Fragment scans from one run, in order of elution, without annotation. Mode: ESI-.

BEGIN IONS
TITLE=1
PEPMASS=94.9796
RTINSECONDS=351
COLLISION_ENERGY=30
94.9796 668
79.9563 64
76.9689 999
END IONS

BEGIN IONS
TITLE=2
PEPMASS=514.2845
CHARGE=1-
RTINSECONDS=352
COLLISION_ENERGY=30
514.2844 999
END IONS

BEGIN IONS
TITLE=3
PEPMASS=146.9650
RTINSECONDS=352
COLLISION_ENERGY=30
61.9872 999
57.9745 41
END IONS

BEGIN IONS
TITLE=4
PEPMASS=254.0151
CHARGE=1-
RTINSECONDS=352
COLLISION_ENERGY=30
61.9873 999
END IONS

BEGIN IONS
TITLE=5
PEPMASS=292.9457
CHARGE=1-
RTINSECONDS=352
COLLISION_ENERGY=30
274.8808 999
232.9244 198
END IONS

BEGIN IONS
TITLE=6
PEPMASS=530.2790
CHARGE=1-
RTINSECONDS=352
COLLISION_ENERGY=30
530.2791 999
503.6756 25
409.9591 18
253.0660 19
249.2228 19
237.0817 20
193.2084 17
107.8656 18
76.9801 16
59.9374 16
52.9193 16
END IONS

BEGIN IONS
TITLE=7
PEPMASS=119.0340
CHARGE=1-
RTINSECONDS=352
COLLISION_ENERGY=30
79.9562 999
62.8529 119
61.9872 155
59.2533 101
51.0988 92
END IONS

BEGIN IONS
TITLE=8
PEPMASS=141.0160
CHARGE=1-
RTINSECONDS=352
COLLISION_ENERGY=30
141.0197 498
123.9788 43
104.0191 46
100.9579 43
59.0127 999
END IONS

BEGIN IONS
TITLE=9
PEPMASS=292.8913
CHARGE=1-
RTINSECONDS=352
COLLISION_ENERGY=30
292.8916 228
274.8810 999
232.9245 204
END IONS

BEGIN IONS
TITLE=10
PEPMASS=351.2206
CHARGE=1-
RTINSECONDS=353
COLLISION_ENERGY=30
351.2166 74
332.8447 89
292.8915 49
269.2487 56
269.2121 42
255.2328 999
194.9395 59
176.9287 68
END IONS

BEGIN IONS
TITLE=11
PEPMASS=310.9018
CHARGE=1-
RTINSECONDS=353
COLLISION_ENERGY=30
292.8914 561
274.8809 999
END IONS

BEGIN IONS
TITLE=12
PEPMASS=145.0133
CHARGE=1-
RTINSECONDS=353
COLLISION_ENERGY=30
145.0131 999
127.0026 417
118.9953 237
115.0024 841
100.1255 216
88.8809 245
71.0127 861
61.9704 243
END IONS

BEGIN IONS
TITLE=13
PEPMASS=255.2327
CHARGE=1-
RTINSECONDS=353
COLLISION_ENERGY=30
255.2328 999
194.9392 18
176.9286 7
172.9572 115
154.9465 111
99.0078 12
62.9842 7
61.9872 124
END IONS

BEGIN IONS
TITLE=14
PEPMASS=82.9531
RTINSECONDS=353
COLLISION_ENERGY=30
82.9531 999
66.9581 39
END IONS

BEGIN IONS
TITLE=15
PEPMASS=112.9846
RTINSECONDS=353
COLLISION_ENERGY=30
112.9844 77
68.9947 999
END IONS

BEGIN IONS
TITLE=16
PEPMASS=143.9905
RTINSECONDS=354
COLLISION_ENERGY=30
133.1472 56
84.9692 58
74.0237 117
61.9872 999
END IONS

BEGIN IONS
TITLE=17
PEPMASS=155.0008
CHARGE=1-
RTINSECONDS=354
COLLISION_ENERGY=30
59.0127 999
END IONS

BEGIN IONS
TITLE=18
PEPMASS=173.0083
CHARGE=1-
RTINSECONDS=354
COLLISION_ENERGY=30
154.9465 999
142.9977 59
71.0128 44
END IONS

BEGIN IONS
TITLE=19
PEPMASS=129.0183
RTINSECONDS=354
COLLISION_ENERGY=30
129.0184 720
102.0214 322
80.1026 220
67.0179 734
57.0334 999
END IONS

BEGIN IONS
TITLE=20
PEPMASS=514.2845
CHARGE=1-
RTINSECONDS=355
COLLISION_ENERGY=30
514.2842 999
513.5269 7
END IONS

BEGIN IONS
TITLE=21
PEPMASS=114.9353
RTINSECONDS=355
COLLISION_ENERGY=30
114.9353 999
97.9303 10
71.0491 7
END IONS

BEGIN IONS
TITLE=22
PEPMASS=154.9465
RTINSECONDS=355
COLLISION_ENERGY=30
154.9465 229
59.0127 999
END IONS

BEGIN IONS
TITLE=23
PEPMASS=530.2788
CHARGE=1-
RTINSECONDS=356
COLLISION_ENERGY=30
530.2791 999
465.0384 18
226.8875 47
169.9165 15
146.9646 16
82.9193 15
71.9537 16
END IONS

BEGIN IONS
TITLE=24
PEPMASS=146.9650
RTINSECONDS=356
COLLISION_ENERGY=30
61.9873 999
END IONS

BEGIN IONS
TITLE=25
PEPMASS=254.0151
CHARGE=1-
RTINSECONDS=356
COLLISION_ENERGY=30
61.9872 999
END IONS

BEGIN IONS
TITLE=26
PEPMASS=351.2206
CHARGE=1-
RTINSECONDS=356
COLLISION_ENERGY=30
351.2168 61
332.8438 91
269.2482 60
269.2122 49
255.2328 999
194.9392 69
176.9286 78
END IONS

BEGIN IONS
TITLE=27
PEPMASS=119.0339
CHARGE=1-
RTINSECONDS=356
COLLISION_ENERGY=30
110.6602 132
107.2825 129
104.4152 121
104.1352 148
82.6468 140
79.9563 999
78.3158 131
55.5714 110
END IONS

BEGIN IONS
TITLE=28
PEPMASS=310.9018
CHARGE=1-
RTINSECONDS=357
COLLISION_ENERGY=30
292.8913 550
274.8808 999
END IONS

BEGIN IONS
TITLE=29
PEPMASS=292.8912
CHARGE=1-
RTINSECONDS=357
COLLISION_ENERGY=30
292.8914 224
274.8808 999
232.9244 205
END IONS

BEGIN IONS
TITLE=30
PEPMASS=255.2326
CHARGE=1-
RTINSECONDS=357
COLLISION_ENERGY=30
255.2328 999
194.9394 16
176.9285 8
172.9572 111
154.9465 104
99.0078 12
62.9842 6
61.9873 125
END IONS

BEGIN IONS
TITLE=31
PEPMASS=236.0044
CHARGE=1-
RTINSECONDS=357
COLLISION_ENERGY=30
142.9977 69
61.9872 999
59.0127 43
END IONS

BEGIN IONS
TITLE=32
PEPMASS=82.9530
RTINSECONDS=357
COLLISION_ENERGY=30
82.9531 999
66.9581 34
END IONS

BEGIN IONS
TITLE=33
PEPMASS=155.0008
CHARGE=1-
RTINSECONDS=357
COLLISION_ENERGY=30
59.0127 999
END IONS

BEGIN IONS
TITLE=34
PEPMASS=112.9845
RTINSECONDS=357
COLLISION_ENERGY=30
112.9843 78
68.9946 999
END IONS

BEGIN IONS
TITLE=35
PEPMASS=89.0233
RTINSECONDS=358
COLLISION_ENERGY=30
89.0233 999
87.0076 16
71.0127 23
62.0024 10
END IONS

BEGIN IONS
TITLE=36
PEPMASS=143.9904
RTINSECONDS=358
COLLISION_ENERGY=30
121.1125 74
105.8870 63
77.0537 60
74.0236 156
64.0870 67
61.9872 999
55.9488 66
END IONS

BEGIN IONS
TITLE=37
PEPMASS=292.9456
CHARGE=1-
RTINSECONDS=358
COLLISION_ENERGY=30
274.8809 999
232.9245 235
END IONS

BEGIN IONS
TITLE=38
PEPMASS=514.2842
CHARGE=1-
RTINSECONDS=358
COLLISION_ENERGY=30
514.2841 999
513.5255 9
END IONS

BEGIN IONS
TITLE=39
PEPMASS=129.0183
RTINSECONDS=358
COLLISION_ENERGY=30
129.0184 413
102.0215 201
85.0286 217
67.0178 763
57.0334 999
END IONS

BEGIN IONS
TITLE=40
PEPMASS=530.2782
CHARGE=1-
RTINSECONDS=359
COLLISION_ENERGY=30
530.2792 999
483.7126 19
413.8247 28
233.9621 17
210.2193 17
203.9738 16
158.1885 18
65.8914 14
END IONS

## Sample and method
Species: Mus musculus
Instrument: Thermo Q Exactive HF-X Orbitrap
Material: Liver
Method: HILIC negative mode
Genotype: wild type
Extract: acetonitrile/methanol/water 4/4/2
Treatment: fed (control)
This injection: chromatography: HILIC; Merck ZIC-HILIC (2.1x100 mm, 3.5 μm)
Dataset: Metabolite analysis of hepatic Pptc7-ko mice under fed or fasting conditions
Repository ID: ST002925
